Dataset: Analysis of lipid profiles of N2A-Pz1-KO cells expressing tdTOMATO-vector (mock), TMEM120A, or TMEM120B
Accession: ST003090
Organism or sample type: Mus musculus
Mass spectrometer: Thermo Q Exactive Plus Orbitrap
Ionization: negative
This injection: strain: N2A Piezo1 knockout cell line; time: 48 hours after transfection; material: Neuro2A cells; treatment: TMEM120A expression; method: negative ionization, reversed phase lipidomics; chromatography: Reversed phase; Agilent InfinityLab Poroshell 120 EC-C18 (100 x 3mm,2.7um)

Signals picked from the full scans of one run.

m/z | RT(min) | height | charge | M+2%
846.3429 | 13.88 | 2.2e5 | - | -
872.5453 | 13.88 | 1.6e5 | - | -
207.0120 | 13.88 | 1.2e5 | - | -
325.3110 | 13.88 | 1.1e5 | - | -
383.3528 | 13.88 | 7.9e4 | - | -
279.1629 | 13.88 | 6.4e4 | - | -
764.5456 | 13.89 | 1.7e5 | - | -
840.6157 | 13.89 | 1.6e5 | - | -
704.5319 | 13.89 | 6.2e4 | - | -
229.1444 | 13.89 | 5.3e4 | - | -
598.5419 | 13.90 | 3.3e5 | 1 | -
610.5416 | 13.90 | 3.0e5 | 1 | -
825.5460 | 13.90 | 1.8e5 | - | -
1189.7674 | 13.90 | 1.3e5 | - | -
664.6323 | 13.90 | 1.0e5 | - | -
816.5566 | 13.91 | 4.1e5 | - | -
738.5444 | 13.91 | 2.5e5 | - | -
730.5646 | 13.91 | 1.6e5 | - | -
454.2959 | 13.91 | 1.5e5 | - | -
860.6030 | 13.92 | 2.3e5 | 1 | -
473.3996 | 13.92 | 1.6e5 | - | -
313.1644 | 13.92 | 1.0e5 | - | -
663.6291 | 13.92 | 1.8e5 | - | -
572.5002 | 13.92 | 1.4e5 | - | -
898.2632 | 13.92 | 1.3e5 | - | -
755.5600 | 13.92 | 9.9e4 | - | -
232.9753 | 13.92 | 6.9e4 | - | -
256.2395 | 13.92 | 6.5e4 | - | -
571.4972 | 13.93 | 2.2e5 | - | -
795.5665 | 13.93 | 2.2e5 | - | -
857.6309 | 13.93 | 1.2e5 | - | -
905.2918 | 13.93 | 9.0e4 | - | -
297.2797 | 13.93 | 6.4e4 | - | -
834.6147 | 13.94 | 3.5e5 | - | -
831.6134 | 13.94 | 3.0e5 | - | -
529.4466 | 13.94 | 2.4e5 | - | -
867.6337 | 13.94 | 2.3e5 | - | -
849.5484 | 13.94 | 2.1e5 | - | -
874.5603 | 13.94 | 1.7e5 | - | -
217.0029 | 13.94 | 1.0e5 | - | -
226.0575 | 13.94 | 8.3e4 | - | -
489.3851 | 13.94 | 5.9e4 | - | -
780.5715 | 13.95 | 3.6e5 | - | -
982.3273 | 13.95 | 2.2e5 | - | -
819.6505 | 13.95 | 2.0e5 | - | -
731.5651 | 13.95 | 1.7e5 | - | -
563.4680 | 13.95 | 1.5e5 | - | -
467.4102 | 13.95 | 1.4e5 | - | -
832.3243 | 13.95 | 1.2e5 | - | -
765.5865 | 13.95 | 8.9e4 | - | -
201.0254 | 13.95 | 7.3e4 | - | -
714.5451 | 13.96 | 1.9e5 | 1 | -
808.6267 | 13.96 | 1.5e5 | - | -
530.4500 | 13.96 | 1.5e5 | - | -
1114.5236 | 13.96 | 1.4e5 | - | -
739.5480 | 13.96 | 1.3e5 | - | -
1142.5542 | 13.96 | 9.3e4 | - | -
609.9016 | 13.96 | 9.0e4 | - | -
673.4827 | 13.96 | 7.7e4 | - | -
841.6182 | 13.96 | 7.5e4 | - | -
242.2206 | 13.96 | 6.1e4 | - | -
903.6161 | 13.97 | 1.3e5 | - | -
574.4973 | 13.97 | 9.5e4 | - | -
327.1802 | 13.97 | 9.2e4 | - | -
241.1444 | 13.97 | 8.1e4 | - | -
781.5745 | 13.98 | 2.4e5 | - | -
598.5160 | 13.98 | 1.9e5 | - | -
730.5747 | 13.98 | 1.7e5 | 1 | -
899.6499 | 13.98 | 5.9e4 | - | -
866.6308 | 13.98 | 3.8e5 | - | -
488.3822 | 13.98 | 3.4e5 | - | -
888.6239 | 13.98 | 1.9e5 | - | -
952.6296 | 13.98 | 1.1e5 | - | -
341.1954 | 13.98 | 6.9e4 | - | -
713.1306 | 13.98 | 6.4e4 | - | -
758.5630 | 13.98 | 6.1e4 | - | -
705.5546 | 13.99 | 2.5e5 | - | -
623.4892 | 13.99 | 1.9e5 | 1 | -
784.5492 | 13.99 | 1.7e5 | - | -
904.2884 | 13.99 | 1.6e5 | - | -
645.5572 | 13.99 | 1.5e5 | 1 | -
796.5651 | 13.99 | 1.4e5 | - | -
587.5194 | 13.99 | 1.3e5 | - | -
499.3635 | 13.99 | 9.0e4 | - | -
868.6364 | 13.99 | 8.0e4 | - | -
288.9976 | 13.99 | 7.3e4 | - | -
807.5878 | 14.00 | 3.3e5 | 1 | -
902.6128 | 14.00 | 2.0e5 | - | -
1126.6550 | 14.00 | 8.7e4 | - | -
765.5661 | 14.00 | 6.7e4 | - | -
912.6335 | 14.01 | 2.2e5 | 1 | -
814.6428 | 14.01 | 2.1e5 | - | -
875.5637 | 14.01 | 7.4e4 | - | -
473.3823 | 14.02 | 3.1e5 | - | -
605.4781 | 14.02 | 2.5e5 | - | -
791.5647 | 14.02 | 1.7e5 | - | -
1112.9597 | 14.02 | 1.4e5 | 1 | -
667.5148 | 14.02 | 9.2e4 | - | -
785.5529 | 14.02 | 7.7e4 | - | -
808.5495 | 14.02 | 6.2e4 | - | -
367.1351 | 14.02 | 5.6e4 | - | -
1163.7522 | 14.02 | 5.3e4 | - | -
527.4463 | 14.03 | 2.1e5 | 1 | -
815.6462 | 14.03 | 1.8e5 | - | -
450.3642 | 14.03 | 1.6e5 | - | -
472.3859 | 14.03 | 1.5e5 | - | -
633.6185 | 14.03 | 1.4e5 | 1 | -
623.0142 | 14.03 | 1.2e5 | - | -
436.4238 | 14.03 | 1.0e5 | - | -
759.5022 | 14.03 | 8.2e4 | - | -
1192.7850 | 14.03 | 7.4e4 | - | -
839.5670 | 14.03 | 6.9e4 | - | -
555.4626 | 14.03 | 6.6e4 | - | -
429.3755 | 14.04 | 3.9e5 | 1 | -
1155.9724 | 14.04 | 2.0e5 | - | -
878.6302 | 14.04 | 1.6e5 | 1 | -
541.5206 | 14.04 | 1.1e5 | - | -
689.5502 | 14.04 | 1.1e5 | - | -
715.5652 | 14.04 | 1.1e5 | - | -
773.5791 | 14.04 | 8.4e4 | - | -
891.8886 | 14.04 | 5.8e4 | - | -
438.4395 | 14.04 | 1.6e5 | - | -
627.5484 | 14.04 | 6.1e4 | - | -
780.5555 | 14.05 | 2.0e5 | 1 | -
395.3801 | 14.05 | 1.7e5 | - | -
1154.9689 | 14.05 | 1.6e5 | - | -
555.3840 | 14.05 | 1.0e5 | - | -
764.5623 | 14.05 | 9.5e4 | - | -
474.3856 | 14.05 | 8.9e4 | - | -
489.3943 | 14.05 | 7.0e4 | - | -
475.3768 | 14.05 | 6.0e4 | - | -
463.4515 | 14.05 | 5.2e4 | - | -
833.6379 | 14.06 | 1.7e5 | - | -
819.5763 | 14.06 | 1.5e5 | - | -
773.5669 | 14.06 | 1.3e5 | - | -
431.3712 | 14.06 | 1.0e5 | - | -
463.3457 | 14.06 | 1.0e5 | - | -
569.5260 | 14.06 | 8.8e4 | - | -
750.5672 | 14.06 | 8.5e4 | - | -
455.3910 | 14.06 | 6.8e4 | - | -
1138.9746 | 14.06 | 6.6e4 | - | -
646.5603 | 14.06 | 6.2e4 | - | -
232.9753 | 14.06 | 5.5e4 | - | -
435.4204 | 14.07 | 3.1e5 | - | -
427.3791 | 14.07 | 2.0e5 | - | -
772.5889 | 14.07 | 1.3e5 | - | -
740.5609 | 14.07 | 1.1e5 | - | -
892.6458 | 14.07 | 1.1e5 | - | -
428.3793 | 14.07 | 1.1e5 | - | -
686.5738 | 14.07 | 9.3e4 | - | -
370.3678 | 14.07 | 7.0e4 | - | -
907.6862 | 14.08 | 2.8e5 | - | -
757.5607 | 14.08 | 1.9e5 | - | -
651.9484 | 14.08 | 1.4e5 | - | -
1156.9758 | 14.08 | 7.2e4 | - | -
775.5518 | 14.08 | 6.4e4 | - | -
600.5124 | 14.09 | 3.5e5 | - | -
818.5730 | 14.09 | 2.2e5 | - | -
930.6339 | 14.09 | 1.9e5 | - | -
773.5906 | 14.09 | 1.2e5 | - | -
621.4737 | 14.09 | 8.4e4 | - | -
564.5356 | 14.09 | 8.3e4 | - | -
673.5060 | 14.09 | 8.0e4 | - | -
802.5626 | 14.09 | 7.7e4 | - | -
492.8885 | 14.09 | 6.9e4 | - | -
792.6144 | 14.10 | 2.3e5 | - | -
555.5358 | 14.10 | 1.6e5 | 1 | -
849.3173 | 14.10 | 1.2e5 | - | -
403.3346 | 14.10 | 1.1e5 | - | -
204.9403 | 14.10 | 1.0e5 | - | -
908.3575 | 14.10 | 7.7e4 | - | -
580.3963 | 14.10 | 6.4e4 | - | -
823.2992 | 14.10 | 6.3e4 | - | -
962.6712 | 14.10 | 5.6e4 | - | -
756.5573 | 14.11 | 3.1e5 | - | -
920.6402 | 14.11 | 1.6e5 | 1 | -
293.1756 | 14.11 | 1.0e5 | - | -
856.6099 | 14.11 | 8.0e4 | - | -
325.3109 | 14.11 | 6.8e4 | - | -
629.5376 | 14.11 | 6.4e4 | - | -
659.5464 | 14.11 | 2.8e5 | 1 | -
897.6444 | 14.11 | 2.5e5 | - | -
748.5701 | 14.11 | 7.0e4 | - | -
575.4445 | 14.11 | 6.6e4 | - | -
1070.8773 | 14.11 | 6.0e4 | - | -
989.1936 | 14.11 | 5.2e4 | - | -
601.5156 | 14.12 | 1.8e5 | - | -
649.5044 | 14.12 | 1.2e5 | 1 | -
1080.3152 | 14.12 | 1.0e5 | 1 | -
910.6471 | 14.12 | 9.7e4 | - | -
542.4894 | 14.12 | 8.4e4 | - | -
883.6766 | 14.12 | 7.6e4 | - | -
850.3200 | 14.12 | 6.2e4 | - | -
473.2822 | 14.13 | 2.0e5 | - | -
850.6373 | 14.13 | 1.8e5 | - | -
850.5620 | 14.13 | 1.4e5 | 1 | -
1022.2759 | 14.13 | 6.6e4 | - | -
812.5457 | 14.13 | 6.1e4 | - | -
627.5317 | 14.14 | 3.9e5 | 1 | -
796.5789 | 14.14 | 3.7e5 | - | -
600.4925 | 14.14 | 2.9e5 | - | -
994.2539 | 14.14 | 2.3e5 | - | -
824.5767 | 14.14 | 1.1e5 | - | -
602.5092 | 14.14 | 9.4e4 | - | -
215.0924 | 14.14 | 6.0e4 | - | -
603.5127 | 14.14 | 6.0e4 | - | -
624.9192 | 14.14 | 5.7e4 | - | -
201.1132 | 14.14 | 5.5e4 | - | -
644.4992 | 14.14 | 5.3e4 | - | -
823.5837 | 14.15 | 2.9e5 | - | -
651.9119 | 14.15 | 8.8e4 | - | -
1021.2725 | 14.16 | 2.0e5 | - | -
884.6411 | 14.16 | 9.2e4 | - | -
647.4652 | 14.16 | 8.0e4 | - | -
786.5310 | 14.16 | 5.9e4 | - | -
876.6534 | 14.16 | 5.7e4 | - | -
555.4615 | 14.16 | 5.4e4 | - | -
990.6447 | 14.16 | 5.3e4 | - | -
1014.5302 | 14.16 | 4.7e4 | - | -
1020.3046 | 14.17 | 1.2e5 | - | -
1010.6320 | 14.17 | 7.0e4 | - | -
579.3935 | 14.17 | 1.9e5 | - | -
825.5808 | 14.17 | 1.1e5 | - | -
419.3892 | 14.17 | 1.1e5 | - | -
700.5458 | 14.17 | 9.4e4 | - | -
996.2509 | 14.17 | 7.6e4 | - | -
828.5653 | 14.17 | 7.3e4 | - | -
840.6610 | 14.17 | 6.2e4 | - | -
741.5639 | 14.17 | 5.8e4 | - | -
681.5321 | 14.17 | 5.5e4 | - | -
673.4826 | 14.17 | 5.3e4 | - | -
443.0662 | 14.18 | 6.1e4 | - | -
819.6327 | 14.19 | 3.1e5 | - | -
935.6592 | 14.19 | 8.3e4 | - | -
601.4950 | 14.19 | 7.3e4 | - | -
848.5445 | 14.19 | 5.8e4 | - | -
901.6001 | 14.19 | 5.6e4 | - | -
759.5018 | 14.19 | 4.8e4 | - | -
699.5427 | 14.20 | 2.0e5 | - | -
880.6461 | 14.20 | 1.7e5 | 1 | -
831.6607 | 14.20 | 1.5e5 | 1 | -
626.5277 | 14.20 | 1.2e5 | - | -
834.6225 | 14.20 | 1.0e5 | - | -
654.5503 | 14.20 | 6.0e4 | - | -
866.6750 | 14.20 | 5.7e4 | - | -
482.4293 | 14.20 | 5.6e4 | - | -
909.3613 | 14.20 | 4.9e4 | - | -
822.5803 | 14.21 | 3.9e5 | - | -
452.4551 | 14.21 | 3.7e5 | 1 | -
716.5605 | 14.21 | 3.3e5 | 1 | 15
780.5842 | 14.21 | 1.4e5 | - | -
834.5647 | 14.21 | 1.0e5 | - | -
876.5764 | 14.21 | 8.1e4 | 1 | -
270.2519 | 14.21 | 7.0e4 | - | -
956.6518 | 14.21 | 6.2e4 | - | -
671.5462 | 14.21 | 5.2e4 | - | -
885.6446 | 14.21 | 4.9e4 | - | -
954.6456 | 14.22 | 3.1e5 | - | -
782.5709 | 14.22 | 1.9e5 | - | -
875.6169 | 14.22 | 1.3e5 | 1 | -
705.6777 | 14.22 | 1.1e5 | 1 | -
313.0783 | 14.22 | 7.8e4 | - | -
932.6972 | 14.22 | 7.1e4 | - | -
827.5627 | 14.23 | 2.7e5 | - | -
601.4599 | 14.23 | 1.4e5 | - | -
922.6568 | 14.23 | 1.3e5 | - | -
643.4958 | 14.23 | 1.2e5 | - | -
421.4050 | 14.23 | 5.0e4 | - | -
356.2804 | 14.23 | 4.9e4 | - | -
844.6465 | 14.24 | 1.9e5 | 1 | -
859.6464 | 14.24 | 1.6e5 | - | -
481.4260 | 14.24 | 1.5e5 | - | -
934.6560 | 14.24 | 1.4e5 | - | -
653.5471 | 14.24 | 1.4e5 | - | -
807.5521 | 14.24 | 8.0e4 | - | -
859.6851 | 14.24 | 6.4e4 | - | -
228.2049 | 14.24 | 5.4e4 | - | -
337.3110 | 14.24 | 5.1e4 | - | -
888.6338 | 14.24 | 3.5e5 | 1 | -
955.6492 | 14.24 | 1.9e5 | - | -
810.5645 | 14.24 | 1.0e5 | - | -
869.6504 | 14.24 | 9.1e4 | - | -
1030.7438 | 14.24 | 6.0e4 | - | -
677.6831 | 14.24 | 4.9e4 | - | -
861.6451 | 14.25 | 3.4e5 | - | -
699.5217 | 14.25 | 2.1e5 | - | -
602.4633 | 14.25 | 6.3e4 | - | -
809.6391 | 14.26 | 2.1e5 | - | -
820.5875 | 14.27 | 1.6e5 | 1 | -
669.5110 | 14.27 | 1.5e5 | 1 | -
947.3406 | 14.27 | 8.5e4 | - | -
766.5779 | 14.27 | 6.5e4 | - | -
682.4291 | 14.27 | 5.9e4 | - | -
834.5304 | 14.27 | 5.6e4 | - | -
899.6602 | 14.28 | 2.9e5 | - | -
759.5792 | 14.28 | 2.2e5 | 1 | -
638.5728 | 14.28 | 2.2e5 | - | -
555.4419 | 14.28 | 2.0e5 | 1 | -
793.6178 | 14.28 | 1.3e5 | - | -
695.5286 | 14.28 | 1.1e5 | - | -
923.6594 | 14.28 | 9.0e4 | - | -
1118.2921 | 14.28 | 8.7e4 | - | -
383.3802 | 14.28 | 6.3e4 | - | -
465.4675 | 14.29 | 3.8e5 | 1 | -
857.6783 | 14.29 | 3.0e5 | 1 | -
257.2396 | 14.29 | 9.8e4 | - | -
628.4794 | 14.29 | 8.2e4 | - | -
783.5749 | 14.29 | 8.0e4 | - | -
783.5907 | 14.29 | 7.6e4 | - | -
677.5320 | 14.29 | 5.8e4 | - | -
709.5637 | 14.29 | 5.6e4 | - | -
890.6392 | 14.29 | 5.3e4 | - | -
868.6466 | 14.30 | 2.1e5 | - | -
756.5837 | 14.30 | 1.8e5 | - | -
852.5770 | 14.30 | 1.2e5 | 1 | -
538.4916 | 14.30 | 7.5e4 | - | -
836.5818 | 14.30 | 5.8e4 | - | -
232.9753 | 14.30 | 5.1e4 | - | -
625.5796 | 14.30 | 1.1e5 | - | -
735.5785 | 14.30 | 8.2e4 | - | -
754.6228 | 14.30 | 6.4e4 | - | -
626.5731 | 14.30 | 6.1e4 | - | -
696.5320 | 14.30 | 5.8e4 | - | -
312.2987 | 14.30 | 5.3e4 | - | -
626.5478 | 14.31 | 3.4e5 | 1 | -
946.3374 | 14.31 | 2.4e5 | - | -
758.5729 | 14.31 | 2.1e5 | - | -
725.5368 | 14.31 | 1.8e5 | - | -
742.5760 | 14.31 | 1.2e5 | 1 | -
862.6477 | 14.31 | 1.1e5 | - | -
407.3893 | 14.31 | 1.1e5 | - | -
627.4762 | 14.31 | 9.5e4 | - | -
808.6021 | 14.32 | 3.1e5 | - | -
895.6650 | 14.32 | 2.1e5 | - | -
599.5284 | 14.32 | 1.8e5 | 1 | 22
687.5217 | 14.32 | 7.4e4 | - | -
758.6075 | 14.32 | 7.1e4 | - | -
253.1445 | 14.32 | 5.5e4 | - | -
343.2851 | 14.32 | 4.8e4 | - | -
705.5645 | 14.33 | 3.6e5 | 1 | -
809.6048 | 14.33 | 2.8e5 | 1 | -
782.5881 | 14.33 | 1.1e5 | - | -
717.5813 | 14.33 | 9.3e4 | - | -
213.1496 | 14.33 | 6.7e4 | - | -
928.6838 | 14.33 | 6.3e4 | - | -
557.4782 | 14.33 | 5.4e4 | - | -
996.6535 | 14.33 | 4.9e4 | - | -
835.6196 | 14.34 | 3.2e5 | 1 | 17
886.6567 | 14.34 | 2.6e5 | 1 | -
537.4884 | 14.34 | 1.8e5 | - | -
527.3949 | 14.34 | 9.7e4 | - | -
894.6616 | 14.35 | 3.8e5 | - | -
940.6664 | 14.35 | 1.0e5 | - | -
538.5198 | 14.35 | 1.0e5 | - | -
611.5733 | 14.35 | 9.0e4 | 1 | -
639.5764 | 14.35 | 8.0e4 | - | -
821.6326 | 14.35 | 6.3e4 | - | -
677.4933 | 14.35 | 6.1e4 | - | -
804.5776 | 14.35 | 5.5e4 | - | -
289.0340 | 14.36 | 6.9e4 | - | -
477.0273 | 14.36 | 6.0e4 | - | -
654.4946 | 14.36 | 9.6e4 | - | -
850.6484 | 14.37 | 1.9e5 | 1 | -
882.6610 | 14.37 | 1.4e5 | - | -
690.5723 | 14.37 | 9.2e4 | - | -
645.5581 | 14.37 | 9.1e4 | - | -
492.8886 | 14.37 | 6.1e4 | - | -
580.3960 | 14.37 | 4.9e4 | - | -
908.6982 | 14.38 | 2.5e5 | 1 | -
679.5437 | 14.38 | 9.7e4 | - | -
810.5999 | 14.38 | 9.6e4 | - | -
226.0576 | 14.38 | 8.2e4 | - | -
613.5050 | 14.38 | 6.7e4 | - | -
714.5977 | 14.38 | 6.1e4 | - | -
781.5968 | 14.39 | 3.5e5 | 1 | -
568.5503 | 14.39 | 1.8e5 | 1 | -
622.5201 | 14.39 | 9.5e4 | - | -
785.5933 | 14.39 | 7.2e4 | - | -
713.5370 | 14.39 | 6.4e4 | - | -
955.7046 | 14.39 | 6.2e4 | - | -
649.5388 | 14.39 | 5.5e4 | - | -
784.5857 | 14.40 | 8.5e4 | - | -
318.9045 | 14.40 | 6.4e4 | - | -
740.6416 | 14.40 | 5.6e4 | - | -
896.6678 | 14.41 | 7.3e4 | - | -
675.6674 | 14.42 | 1.2e5 | 1 | -
825.6048 | 14.42 | 9.4e4 | 1 | -
768.5933 | 14.42 | 8.3e4 | - | -
883.6655 | 14.42 | 8.2e4 | - | -
695.5477 | 14.42 | 7.4e4 | - | -
852.6131 | 14.42 | 7.2e4 | - | -
495.4416 | 14.42 | 5.4e4 | - | -
225.1496 | 14.42 | 4.9e4 | - | -
868.6914 | 14.43 | 4.1e5 | 1 | -
813.5838 | 14.43 | 1.6e5 | - | -
820.6456 | 14.43 | 1.4e5 | 1 | -
954.7013 | 14.43 | 1.3e5 | - | -
847.6488 | 14.43 | 1.0e5 | - | -
999.5733 | 14.43 | 8.2e4 | - | -
844.6827 | 14.43 | 7.7e4 | - | -
